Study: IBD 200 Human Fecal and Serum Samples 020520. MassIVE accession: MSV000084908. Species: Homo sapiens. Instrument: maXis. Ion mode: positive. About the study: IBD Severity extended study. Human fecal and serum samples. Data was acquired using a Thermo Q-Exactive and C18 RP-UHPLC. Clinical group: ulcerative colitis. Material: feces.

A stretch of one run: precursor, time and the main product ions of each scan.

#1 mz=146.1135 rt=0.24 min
strong (>30%): 58.0649 87.0428
medium (5-30%): 60.0803 84.0426 84.0791 146.1147
weak (<5%): 56.0500

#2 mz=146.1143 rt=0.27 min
strong (>30%): 58.0650 87.0427
medium (5-30%): 60.0804 84.0433 146.1149
weak (<5%): 59.0711 84.0804 88.0475

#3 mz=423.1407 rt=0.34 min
strong (>30%): 423.1447
medium (5-30%): 363.1206
weak (<5%): 405.1377

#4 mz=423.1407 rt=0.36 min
strong (>30%): 423.1465
medium (5-30%): 363.1231 405.1384
weak (<5%): 205.0640

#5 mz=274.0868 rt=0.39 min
strong (>30%): 84.0435 97.0267 114.0531 130.0482 154.0476 164.0678 192.0635
medium (5-30%): 68.0488 81.0315 96.0437 108.0429 109.0266 110.0585 118.0637 126.0526 136.0374 136.0737 142.0464 146.0564 147.0426 150.0510 174.0516 180.0656 210.0743 238.0684

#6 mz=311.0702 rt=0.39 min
strong (>30%): 224.0493 296.0733
medium (5-30%): 84.0435 97.0272 127.0360 130.0486 142.0485 167.9958 184.0570 186.0032 234.0736 238.0693 240.0207 258.0275 276.0126

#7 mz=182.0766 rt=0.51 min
strong (>30%): 91.0527
medium (5-30%): 55.9332 65.0368 77.0376 92.0569 95.0479 97.9679 105.0419 107.0472 119.0472 123.0420
weak (<5%): 103.0517 118.0648 136.0740

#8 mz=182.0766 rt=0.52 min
strong (>30%): 91.0528 95.0476
medium (5-30%): 65.0385 77.0379 105.0428 107.0480 119.0465 123.0420 136.0726
weak (<5%): 55.9336 56.9416 72.9353 78.0411 92.0575 94.0411 97.9675 109.0646 117.0569 118.0637

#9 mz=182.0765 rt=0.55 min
strong (>30%): 91.0528
medium (5-30%): 65.0386 77.0374 95.0475 97.9673 105.0426 107.0468 119.0475 123.0427 136.0728
weak (<5%): 56.9420 92.0554 94.0400 117.0541

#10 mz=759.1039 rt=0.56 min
strong (>30%): 121.0629 622.0276
medium (5-30%): 138.0888 623.0344
weak (<5%): 122.0682 624.0428

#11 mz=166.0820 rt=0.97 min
strong (>30%): 77.0374 103.0526 120.0788
medium (5-30%): 79.0530 91.0526 93.0682 95.0475 102.0446 104.0555 105.0429
weak (<5%): 78.0397 84.9585 118.0638 119.0718 121.0833

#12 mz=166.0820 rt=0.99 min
strong (>30%): 77.0374 103.0526 120.0787
medium (5-30%): 79.0532 91.0529 93.0689 95.0480 104.0564 105.0429
weak (<5%): 84.9588 102.0435 106.0449 118.0636 119.0700 121.0819

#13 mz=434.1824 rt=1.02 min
strong (>30%): 127.0847 169.0946 201.0663 434.1878
medium (5-30%): 72.0800 100.0738 112.0379 146.0232 151.0860 168.1134 173.0367 183.1062 193.0445 198.1581 222.1616 235.0517 252.0807 257.1936 260.1447 272.1446 289.1669 301.1700 306.1329 323.1540 324.1541 347.1563 392.1751 416.1727

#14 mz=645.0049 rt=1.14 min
strong (>30%): 423.1492 642.0754 643.2540 645.0131

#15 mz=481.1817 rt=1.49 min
strong (>30%): 481.1877
medium (5-30%): 463.1740 464.1852
weak (<5%): 140.0645

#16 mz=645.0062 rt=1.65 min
strong (>30%): 643.2386 645.0118
medium (5-30%): 445.7597

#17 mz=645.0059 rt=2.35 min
strong (>30%): 643.2451
medium (5-30%): 463.1795
weak (<5%): 243.0882 433.9889

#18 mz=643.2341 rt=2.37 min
strong (>30%): 643.2416
medium (5-30%): 463.1759
weak (<5%): 159.0497 301.1274

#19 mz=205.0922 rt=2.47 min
strong (>30%): 91.0522 115.0520 117.0553 118.0630 130.0642 132.0792 143.0706
medium (5-30%): 90.0431 116.0467 116.0610 131.0730 132.9252 141.0587 142.0637 144.0781 145.0795 146.0570 170.0572

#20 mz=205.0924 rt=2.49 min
strong (>30%): 91.0528 115.0520 117.0549 118.0630 143.0710 144.0780
medium (5-30%): 103.0530 116.0530 119.0712 127.0544 130.0646 132.0788 142.0635 146.0577 188.0648
weak (<5%): 84.9629 92.0533 120.0765 141.0549 155.0575 159.0889 170.0560

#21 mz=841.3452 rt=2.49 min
strong (>30%): 143.0689 203.0893 221.0970
medium (5-30%): 97.0271 113.0566 144.0704 155.0666 183.0859 185.0778 204.0943 279.1417

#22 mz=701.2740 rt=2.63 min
strong (>30%): 701.2838
medium (5-30%): 143.0675 644.0071
weak (<5%): 203.0943 541.8973 590.6757

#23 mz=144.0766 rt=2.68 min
strong (>30%): 89.0378 115.0522 117.0556
medium (5-30%): 62.9821 65.0376 77.0390 90.0441 91.0528 116.0573 118.0575 127.0510 129.0581 142.0630 144.0792
weak (<5%): 91.0374 92.0556 126.0410

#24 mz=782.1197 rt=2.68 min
strong (>30%): 144.0788 161.1050
medium (5-30%): 145.0833 162.1069 622.0252
weak (<5%): 115.0509 117.0689 143.0709 623.0206

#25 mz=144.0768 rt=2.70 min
strong (>30%): 89.0374 91.0530 115.0529 117.0554 142.0631
medium (5-30%): 62.9824 77.0388 84.9578 90.0449 116.0568 126.0419 128.0546 129.0423 144.0806
weak (<5%): 122.0172

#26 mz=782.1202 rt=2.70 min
strong (>30%): 144.0787
medium (5-30%): 145.0835 161.1054 162.1102 622.0312
weak (<5%): 143.0668 145.0500 621.9243 623.0196 780.3611

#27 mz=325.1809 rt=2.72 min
strong (>30%): 70.0638 137.0571
medium (5-30%): 83.0605 110.0951 112.0862 113.0668 157.0637 179.0712 236.1260 307.1736 325.1852

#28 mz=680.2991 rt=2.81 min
strong (>30%): 143.0670
medium (5-30%): 85.0261 87.0429 101.0574 119.0679 127.0349 144.0736 161.0780 167.0674 185.0769 203.0859 221.0980 243.1190 261.1348 279.1487
weak (<5%): 97.0286 103.0384 175.1018 183.0836 551.2181

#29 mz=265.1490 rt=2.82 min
strong (>30%): 103.0526 120.0788
medium (5-30%): 104.0497 121.0829
weak (<5%): 93.0663 105.0407

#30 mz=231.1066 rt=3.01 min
strong (>30%): 143.0705 158.0935 168.0791
medium (5-30%): 91.0546 115.0519 117.0590 118.0612 128.0482 129.0669 130.0645 134.9386 142.0628 144.0767 146.0545 154.0608 155.0715 156.0786 157.0848 167.0699 169.0841 196.0721
